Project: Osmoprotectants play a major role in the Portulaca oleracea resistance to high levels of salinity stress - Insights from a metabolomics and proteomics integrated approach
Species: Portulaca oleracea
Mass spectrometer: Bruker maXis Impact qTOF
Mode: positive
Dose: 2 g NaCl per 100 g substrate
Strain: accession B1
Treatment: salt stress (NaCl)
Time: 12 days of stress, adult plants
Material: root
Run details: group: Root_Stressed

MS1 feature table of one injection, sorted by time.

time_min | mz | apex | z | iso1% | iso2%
3.11 | 770.579 | 8.2e2 | - | - | -
3.11 | 490.862 | 9.9e2 | - | - | -
3.11 | 675.496 | 8.1e2 | - | - | -
3.12 | 353.267 | 1.1e3 | - | - | -
3.12 | 954.684 | 9.6e2 | - | - | -
3.12 | 914.512 | 9.4e2 | - | - | -
3.12 | 700.507 | 7.9e2 | - | - | -
3.13 | 372.320 | 8.1e2 | - | - | -
3.13 | 794.509 | 7.8e2 | - | - | -
3.14 | 779.540 | 1.5e3 | - | - | -
3.14 | 297.878 | 1.3e3 | - | - | -
3.14 | 965.617 | 1.3e3 | - | - | -
3.14 | 570.458 | 9.6e2 | - | - | -
3.14 | 797.581 | 7.4e2 | - | - | -
3.15 | 806.560 | 9.0e2 | - | - | -
3.16 | 617.418 | 1.1e3 | - | - | -
3.16 | 372.885 | 9.8e2 | - | - | -
3.16 | 413.399 | 8.1e2 | - | - | -
3.16 | 820.526 | 1.2e3 | - | - | -
3.16 | 550.630 | 9.0e2 | - | - | -
3.17 | 430.914 | 1.0e3 | - | - | -
3.17 | 788.546 | 8.8e2 | - | - | -
3.17 | 299.258 | 7.6e2 | - | - | -
3.18 | 577.520 | 1.1e3 | - | - | -
3.18 | 941.533 | 9.6e2 | - | - | -
3.18 | 791.508 | 8.4e2 | - | - | -
3.19 | 872.539 | 1.2e3 | 1 | 64 | -
3.19 | 300.896 | 1.1e3 | - | - | -
3.19 | 775.534 | 1.0e3 | - | - | -
3.19 | 697.478 | 9.7e2 | - | - | -
3.20 | 811.607 | 9.8e2 | - | - | -
3.21 | 940.526 | 1.4e3 | - | - | -
3.21 | 467.331 | 1.3e3 | - | - | -
3.21 | 372.320 | 8.6e2 | - | - | -
3.21 | 821.528 | 9.7e2 | - | - | -
3.22 | 897.144 | 8.8e2 | - | - | -
3.22 | 781.059 | 8.6e2 | - | - | -
3.22 | 623.455 | 8.4e2 | - | - | -
3.22 | 406.331 | 7.6e2 | - | - | -
3.23 | 810.605 | 1.3e3 | - | - | -
3.23 | 681.495 | 9.3e2 | - | - | -
3.24 | 788.625 | 1.0e3 | - | - | -
3.24 | 797.917 | 9.3e2 | - | - | -
3.25 | 960.662 | 9.9e2 | - | - | -
3.26 | 468.391 | 9.2e2 | - | - | -
3.26 | 306.895 | 9.2e2 | - | - | -
3.26 | 359.317 | 8.6e2 | - | - | -
3.26 | 739.538 | 7.9e2 | - | - | -
3.27 | 526.433 | 7.9e2 | - | - | -
3.28 | 444.414 | 1.2e3 | - | - | -
3.28 | 954.684 | 9.5e2 | - | - | -
3.28 | 495.832 | 9.1e2 | - | - | -
3.28 | 362.868 | 9.0e2 | - | - | -
3.29 | 299.873 | 1.2e3 | - | - | -
3.29 | 466.396 | 1.2e3 | - | - | -
3.29 | 315.157 | 1.1e3 | - | - | -
3.29 | 910.646 | 9.8e2 | 1 | 91 | -
3.29 | 506.852 | 8.2e2 | - | - | -
3.30 | 451.357 | 1.5e3 | - | - | -
3.30 | 423.420 | 1.2e3 | - | - | -
3.30 | 378.901 | 8.5e2 | - | - | -
3.31 | 425.399 | 1.5e3 | - | - | -
3.31 | 915.602 | 1.4e3 | 1 | 55 | -
3.31 | 1521.977 | 1.0e3 | - | - | -
3.31 | 868.122 | 9.4e2 | - | - | -
3.31 | 955.184 | 8.3e2 | - | - | -
3.31 | 431.242 | 1.0e3 | - | - | -
3.31 | 295.921 | 8.6e2 | - | - | -
3.32 | 339.346 | 1.1e3 | - | - | -
3.32 | 583.398 | 9.8e2 | - | - | -
3.32 | 477.428 | 8.7e2 | - | - | -
3.33 | 525.429 | 8.4e2 | - | - | -
3.33 | 867.620 | 8.2e2 | - | - | -
3.34 | 561.416 | 1.4e3 | - | - | -
3.34 | 440.447 | 1.2e3 | - | - | -
3.34 | 415.273 | 7.6e2 | - | - | -
3.35 | 719.854 | 8.7e2 | - | - | -
3.36 | 509.455 | 1.5e3 | - | - | -
3.36 | 437.437 | 1.5e3 | - | - | -
3.36 | 354.285 | 9.6e2 | - | - | -
3.36 | 701.512 | 9.2e2 | - | - | -
3.36 | 360.324 | 8.6e2 | - | - | -
3.36 | 732.555 | 1.6e3 | - | - | -
3.36 | 700.510 | 8.9e2 | 3 | 126 | -
3.37 | 438.379 | 9.8e2 | - | - | -
3.37 | 589.447 | 9.4e2 | - | - | -
3.37 | 896.641 | 8.7e2 | - | - | -
3.37 | 664.467 | 8.3e2 | - | - | -
3.37 | 300.931 | 7.6e2 | - | - | -
3.37 | 1071.266 | 7.5e2 | - | - | -
3.38 | 723.494 | 1.3e3 | 1 | 56 | -
3.38 | 373.934 | 9.9e2 | - | - | -
3.38 | 440.871 | 8.2e2 | - | - | -
3.38 | 432.280 | 7.5e2 | - | - | -
3.39 | 936.663 | 9.4e2 | - | - | -
3.39 | 810.079 | 8.5e2 | - | - | -
3.40 | 941.617 | 1.5e3 | - | - | -
3.40 | 1521.971 | 7.4e2 | - | - | -
3.41 | 463.391 | 1.4e3 | - | - | -
3.41 | 407.426 | 9.3e2 | - | - | -
3.41 | 509.850 | 8.5e2 | - | - | -
3.42 | 942.621 | 1.0e3 | - | - | -
3.43 | 959.964 | 1.1e3 | - | - | -
3.43 | 482.405 | 9.6e2 | - | - | -
3.44 | 496.421 | 1.4e3 | - | - | -
3.44 | 389.415 | 1.1e3 | - | - | -
3.44 | 937.665 | 8.1e2 | - | - | -
3.44 | 495.831 | 7.2e2 | - | - | -
3.45 | 447.418 | 1.4e3 | - | - | -
3.45 | 733.556 | 9.0e2 | - | - | -
3.45 | 722.515 | 7.9e2 | - | - | -
3.45 | 771.571 | 7.8e2 | - | - | -
3.45 | 448.420 | 7.6e2 | - | - | -
3.46 | 778.232 | 8.0e2 | - | - | -
3.46 | 466.399 | 1.2e3 | - | - | -
3.46 | 436.278 | 1.0e3 | - | - | -
3.47 | 770.569 | 1.4e3 | - | - | -
3.48 | 444.479 | 1.2e3 | - | - | -
3.48 | 551.633 | 9.9e2 | - | - | -
3.48 | 330.177 | 9.5e2 | - | - | -
3.49 | 630.509 | 9.6e2 | - | - | -
3.49 | 444.414 | 8.0e2 | - | - | -
3.49 | 839.708 | 7.7e2 | - | - | -
3.50 | 751.537 | 1.0e3 | - | - | -
3.50 | 816.928 | 8.1e2 | - | - | -
3.50 | 995.824 | 7.8e2 | - | - | -
3.51 | 882.663 | 1.4e3 | 1 | 65 | -
3.51 | 436.278 | 1.0e3 | - | - | -
3.51 | 762.582 | 1.1e3 | - | - | -
3.52 | 479.386 | 1.2e3 | - | - | -
3.52 | 482.406 | 1.0e3 | - | - | -
3.52 | 720.540 | 1.0e3 | - | - | -
3.52 | 925.663 | 9.6e2 | - | - | -
3.52 | 867.621 | 9.6e2 | - | - | -
3.52 | 719.856 | 9.1e2 | - | - | -
3.52 | 781.059 | 8.5e2 | - | - | -
3.53 | 373.932 | 1.1e3 | - | - | -
3.53 | 421.381 | 8.6e2 | - | - | -
3.53 | 1222.995 | 7.8e2 | - | - | -
3.54 | 635.462 | 1.2e3 | - | - | -
3.54 | 700.843 | 9.7e2 | - | - | -
3.54 | 652.441 | 9.5e2 | - | - | -
3.54 | 490.861 | 9.4e2 | - | - | -
3.54 | 797.580 | 8.6e2 | - | - | -
3.55 | 439.393 | 1.2e3 | - | - | -
3.55 | 483.349 | 9.5e2 | - | - | -
3.56 | 572.541 | 1.1e3 | - | - | -
3.56 | 926.166 | 7.4e2 | - | - | -
3.56 | 353.267 | 1.3e3 | - | - | -
3.56 | 360.323 | 9.5e2 | - | - | -
3.56 | 681.492 | 7.8e2 | - | - | -
3.57 | 489.807 | 8.8e2 | - | - | -
3.57 | 406.330 | 7.6e2 | - | - | -
3.58 | 932.498 | 1.1e3 | - | - | -
3.58 | 509.848 | 7.6e2 | - | - | -
3.58 | 308.194 | 7.4e2 | - | - | -
3.60 | 378.902 | 9.7e2 | - | - | -
3.60 | 739.539 | 7.9e2 | - | - | -
3.60 | 900.499 | 7.6e2 | - | - | -
3.61 | 836.274 | 7.4e2 | - | - | -
3.61 | 758.885 | 1.0e3 | - | - | -
3.61 | 367.114 | 7.5e2 | - | - | -
3.61 | 955.685 | 7.4e2 | - | - | -
3.62 | 627.460 | 1.1e3 | - | - | -
3.62 | 430.913 | 1.0e3 | - | - | -
3.62 | 377.328 | 7.2e2 | - | - | -
3.63 | 797.530 | 1.3e3 | - | - | -
3.63 | 490.860 | 8.7e2 | - | - | -
3.64 | 300.931 | 7.4e2 | - | - | -
3.65 | 681.496 | 8.8e2 | - | - | -
3.65 | 526.432 | 7.4e2 | - | - | -
3.66 | 354.285 | 1.1e3 | - | - | -
3.66 | 751.536 | 8.0e2 | 2 | 104 | -
3.66 | 438.379 | 9.3e2 | - | - | -
3.66 | 433.332 | 7.5e2 | - | - | -
3.67 | 573.452 | 1.1e3 | - | - | -
3.67 | 807.572 | 9.0e2 | - | - | -
3.68 | 778.232 | 9.4e2 | - | - | -
3.68 | 372.320 | 8.6e2 | - | - | -
3.68 | 794.526 | 7.8e2 | - | - | -
3.68 | 897.144 | 7.3e2 | - | - | -
3.69 | 297.242 | 9.3e2 | - | - | -
3.71 | 300.896 | 1.3e3 | - | - | -
3.71 | 700.843 | 9.8e2 | - | - | -
3.71 | 954.685 | 8.2e2 | - | - | -
3.71 | 816.925 | 7.6e2 | - | - | -
3.71 | 353.267 | 1.1e3 | - | - | -
3.71 | 983.704 | 8.8e2 | - | - | -
3.71 | 359.316 | 8.6e2 | - | - | -
3.71 | 371.102 | 8.3e2 | - | - | -
3.71 | 658.453 | 7.5e2 | - | - | -
3.72 | 746.570 | 1.2e3 | - | - | -
3.72 | 345.136 | 1.0e3 | - | - | -
3.72 | 1222.996 | 8.7e2 | - | - | -
3.73 | 959.967 | 8.4e2 | - | - | -
3.73 | 797.246 | 8.2e2 | - | - | -
3.73 | 896.642 | 7.8e2 | - | - | -
3.74 | 657.449 | 1.4e3 | - | - | -
3.74 | 809.579 | 8.6e2 | - | - | -
3.75 | 339.346 | 1.0e3 | - | - | -
3.75 | 739.537 | 1.0e3 | - | - | -
3.75 | 609.448 | 1.0e3 | - | - | -
3.75 | 362.868 | 8.4e2 | - | - | -
3.75 | 925.664 | 7.6e2 | - | - | -
3.76 | 430.914 | 1.1e3 | - | - | -
3.76 | 984.204 | 7.6e2 | - | - | -
3.76 | 662.150 | 7.5e2 | - | - | -
3.77 | 613.423 | 1.3e3 | - | - | -
3.77 | 623.031 | 9.9e2 | - | - | -
3.78 | 758.217 | 9.8e2 | - | - | -
3.78 | 300.929 | 7.6e2 | - | - | -
3.79 | 780.609 | 9.7e2 | - | - | -
3.79 | 954.687 | 9.2e2 | - | - | -
3.79 | 436.278 | 9.1e2 | - | - | -
3.79 | 642.803 | 8.8e2 | - | - | -
3.80 | 468.390 | 1.5e3 | - | - | -
3.80 | 810.081 | 7.9e2 | - | - | -
3.81 | 406.330 | 9.7e2 | - | - | -
3.81 | 509.849 | 8.2e2 | - | - | -
3.82 | 440.870 | 1.3e3 | - | - | -
3.82 | 781.060 | 9.1e2 | - | - | -
3.84 | 868.122 | 1.1e3 | - | - | -
3.84 | 983.704 | 8.6e2 | - | - | -
3.84 | 894.650 | 8.4e2 | - | - | -
3.84 | 664.466 | 7.7e2 | - | - | -
3.84 | 452.395 | 7.4e2 | - | - | -
3.85 | 611.464 | 9.2e2 | - | - | -
3.85 | 681.494 | 8.7e2 | - | - | -
3.85 | 816.590 | 7.9e2 | - | - | -
3.86 | 589.482 | 1.6e3 | - | - | -
3.86 | 803.564 | 1.4e3 | - | - | -
3.86 | 798.608 | 7.9e2 | - | - | -
3.86 | 315.157 | 9.6e2 | - | - | -
3.86 | 984.207 | 8.6e2 | - | - | -
3.86 | 609.450 | 7.9e2 | - | - | -
3.86 | 308.193 | 7.3e2 | - | - | -
3.87 | 489.807 | 1.1e3 | - | - | -
3.87 | 373.934 | 8.0e2 | - | - | -
3.89 | 345.143 | 1.1e3 | - | - | -
3.89 | 809.578 | 1.0e3 | - | - | -
3.89 | 739.203 | 9.8e2 | - | - | -
3.90 | 623.031 | 8.4e2 | - | - | -
3.90 | 777.897 | 7.9e2 | - | - | -
3.90 | 295.920 | 7.7e2 | - | - | -
3.91 | 897.142 | 9.7e2 | - | - | -
3.91 | 926.163 | 9.5e2 | - | - | -
3.91 | 306.894 | 8.7e2 | - | - | -
3.91 | 526.431 | 8.2e2 | - | - | -
3.91 | 693.495 | 7.5e2 | - | - | -
3.93 | 489.395 | 1.2e3 | - | - | -
3.93 | 381.410 | 8.4e2 | - | - | -
3.94 | 523.864 | 1.1e3 | - | - | -
3.94 | 421.402 | 1.1e3 | - | - | -
3.94 | 294.878 | 8.6e2 | - | - | -
3.94 | 449.436 | 8.0e2 | - | - | -
3.95 | 810.599 | 1.1e3 | - | - | -
3.95 | 359.317 | 8.1e2 | - | - | -
3.96 | 441.468 | 1.3e3 | - | - | -
3.96 | 442.434 | 1.2e3 | - | - | -
3.96 | 362.867 | 1.1e3 | - | - | -
3.96 | 495.832 | 1.1e3 | - | - | -
3.96 | 955.184 | 9.5e2 | - | - | -
3.96 | 810.589 | 8.7e2 | - | - | -
3.96 | 642.803 | 8.1e2 | - | - | -
3.96 | 550.629 | 7.6e2 | - | - | -
3.96 | 295.921 | 1.3e3 | - | - | -
3.96 | 1222.996 | 1.2e3 | - | - | -
3.96 | 372.886 | 8.5e2 | - | - | -
3.97 | 295.299 | 1.2e3 | - | - | -
3.97 | 720.190 | 7.6e2 | - | - | -
3.99 | 486.307 | 1.3e3 | - | - | -
4.00 | 453.368 | 1.5e3 | - | - | -
4.00 | 778.570 | 1.1e3 | - | - | -
4.01 | 430.912 | 1.1e3 | - | - | -
4.01 | 371.229 | 8.7e2 | - | - | -
4.01 | 526.433 | 8.0e2 | - | - | -
4.01 | 700.842 | 8.5e2 | - | - | -
4.02 | 490.859 | 8.9e2 | - | - | -
4.02 | 1521.970 | 7.6e2 | - | - | -
4.03 | 368.425 | 8.0e2 | - | - | -
4.03 | 720.538 | 7.5e2 | - | - | -
4.04 | 324.153 | 8.6e2 | - | - | -
4.04 | 330.175 | 8.2e2 | - | - | -
4.05 | 855.619 | 1.2e3 | - | - | -
4.05 | 308.194 | 8.8e2 | - | - | -
4.05 | 751.535 | 8.6e2 | - | - | -
4.06 | 840.645 | 1.3e3 | - | - | -
4.06 | 954.684 | 1.2e3 | - | - | -
4.06 | 720.189 | 9.2e2 | - | - | -
4.06 | 397.271 | 8.0e2 | - | - | -
4.06 | 476.381 | 9.2e2 | - | - | -
4.07 | 506.852 | 1.1e3 | - | - | -
4.07 | 739.538 | 1.0e3 | - | - | -
4.07 | 461.363 | 8.0e2 | - | - | -
4.08 | 719.540 | 1.4e3 | - | - | -
4.08 | 433.333 | 9.7e2 | - | - | -
4.08 | 875.303 | 9.4e2 | - | - | -
4.08 | 818.662 | 9.0e2 | - | - | -
4.08 | 752.037 | 8.1e2 | - | - | -
4.09 | 700.509 | 1.1e3 | - | - | -
4.10 | 664.468 | 1.0e3 | - | - | -
4.10 | 868.121 | 9.4e2 | - | - | -
4.10 | 797.913 | 7.8e2 | - | - | -
4.11 | 655.456 | 1.1e3 | - | - | -
4.11 | 372.320 | 1.0e3 | - | - | -
4.11 | 1013.225 | 8.8e2 | - | - | -
4.11 | 925.662 | 7.9e2 | - | - | -
4.11 | 378.901 | 1.2e3 | - | - | -
4.11 | 615.497 | 7.8e2 | - | - | -
4.11 | 1071.265 | 7.6e2 | - | - | -
4.11 | 424.363 | 7.4e2 | - | - | -
4.12 | 681.161 | 8.5e2 | 3 | 130 | -
4.13 | 467.350 | 1.2e3 | - | - | -
4.14 | 720.530 | 7.8e2 | - | - | -
4.15 | 497.360 | 1.1e3 | - | - | -
4.15 | 839.100 | 9.4e2 | - | - | -
4.15 | 781.557 | 7.4e2 | - | - | -
4.16 | 797.580 | 1.0e3 | - | - | -
4.16 | 777.897 | 7.7e2 | - | - | -
4.16 | 513.332 | 7.5e2 | - | - | -
4.16 | 495.831 | 7.2e2 | - | - | -
4.17 | 525.334 | 1.3e3 | - | - | -
4.17 | 719.855 | 9.5e2 | 3 | 111 | -
4.17 | 1012.723 | 7.6e2 | 2 | 109 | -
4.18 | 354.284 | 1.4e3 | - | - | -
4.18 | 662.146 | 8.8e2 | - | - | -
4.19 | 359.317 | 1.0e3 | - | - | -
4.19 | 590.449 | 9.6e2 | - | - | -
4.19 | 436.278 | 9.0e2 | - | - | -
4.20 | 509.362 | 1.0e3 | - | - | -
4.20 | 526.432 | 8.7e2 | - | - | -
4.21 | 362.866 | 1.0e3 | - | - | -
4.21 | 1222.993 | 8.2e2 | - | - | -
4.21 | 1042.247 | 7.8e2 | - | - | -
4.21 | 472.444 | 7.8e2 | - | - | -
4.21 | 509.397 | 1.3e3 | - | - | -
4.21 | 300.897 | 9.9e2 | - | - | -
4.21 | 494.426 | 8.6e2 | - | - | -
4.21 | 751.537 | 7.9e2 | - | - | -
4.22 | 538.489 | 1.6e3 | - | - | -
4.22 | 466.470 | 1.4e3 | - | - | -
4.22 | 925.661 | 8.6e2 | - | - | -
4.22 | 797.245 | 7.8e2 | - | - | -
4.23 | 324.152 | 1.1e3 | - | - | -
4.23 | 955.185 | 1.1e3 | - | - | -
4.24 | 299.873 | 1.1e3 | - | - | -
4.24 | 372.884 | 9.3e2 | - | - | -
4.24 | 506.851 | 8.3e2 | - | - | -
4.24 | 983.702 | 7.8e2 | - | - | -
4.25 | 589.446 | 1.4e3 | - | - | -
4.25 | 345.141 | 1.3e3 | - | - | -
4.26 | 554.463 | 9.8e2 | - | - | -
4.26 | 874.969 | 8.4e2 | 3 | 80 | -
4.26 | 867.620 | 1.0e3 | - | - | -
4.26 | 549.409 | 1.0e3 | - | - | -
4.28 | 810.080 | 8.8e2 | - | - | -
4.28 | 306.894 | 7.3e2 | - | - | -
4.29 | 983.701 | 8.2e2 | 2 | 86 | -
4.29 | 913.667 | 7.8e2 | - | - | -
4.30 | 431.242 | 1.2e3 | - | - | -
4.30 | 378.901 | 1.1e3 | - | - | -
4.30 | 797.579 | 1.1e3 | - | - | -
4.30 | 492.840 | 8.0e2 | - | - | -
4.30 | 778.566 | 7.7e2 | - | - | -
4.30 | 553.460 | 1.6e3 | - | - | -
4.30 | 452.481 | 1.0e3 | - | - | -
4.30 | 719.857 | 8.5e2 | - | - | -
4.32 | 1041.745 | 8.1e2 | - | - | -
4.33 | 473.434 | 1.3e3 | - | - | -
4.34 | 424.897 | 1.3e3 | - | - | -
4.34 | 875.303 | 9.4e2 | - | - | -
4.34 | 839.100 | 9.2e2 | - | - | -
4.35 | 521.434 | 1.5e3 | - | - | -
4.35 | 418.450 | 8.5e2 | - | - | -
4.35 | 300.895 | 9.7e2 | - | - | -
4.35 | 720.526 | 9.3e2 | - | - | -
4.35 | 570.455 | 9.0e2 | - | - | -
4.35 | 631.496 | 8.1e2 | - | - | -
4.35 | 739.875 | 7.9e2 | - | - | -
4.36 | 436.459 | 1.2e3 | - | - | -
4.36 | 739.203 | 9.6e2 | - | - | -
4.36 | 506.464 | 7.7e2 | - | - | -
4.36 | 781.059 | 7.4e2 | - | - | -
4.36 | 623.031 | 7.3e2 | - | - | -
4.37 | 868.122 | 9.8e2 | - | - | -
4.37 | 406.330 | 7.8e2 | - | - | -
4.38 | 476.454 | 9.9e2 | - | - | -
4.38 | 926.669 | 9.2e2 | - | - | -
4.39 | 1521.967 | 9.5e2 | - | - | -
4.39 | 855.621 | 8.4e2 | - | - | -
4.40 | 738.622 | 9.8e2 | - | - | -
4.40 | 959.962 | 9.1e2 | - | - | -
4.40 | 1042.247 | 8.2e2 | - | - | -
4.40 | 1071.267 | 7.4e2 | - | - | -
4.40 | 569.452 | 1.3e3 | - | - | -
4.40 | 751.535 | 8.2e2 | - | - | -
4.40 | 662.148 | 7.6e2 | - | - | -
4.41 | 452.483 | 1.0e3 | - | - | -
4.41 | 716.640 | 9.9e2 | - | - | -
4.41 | 308.193 | 7.9e2 | - | - | -
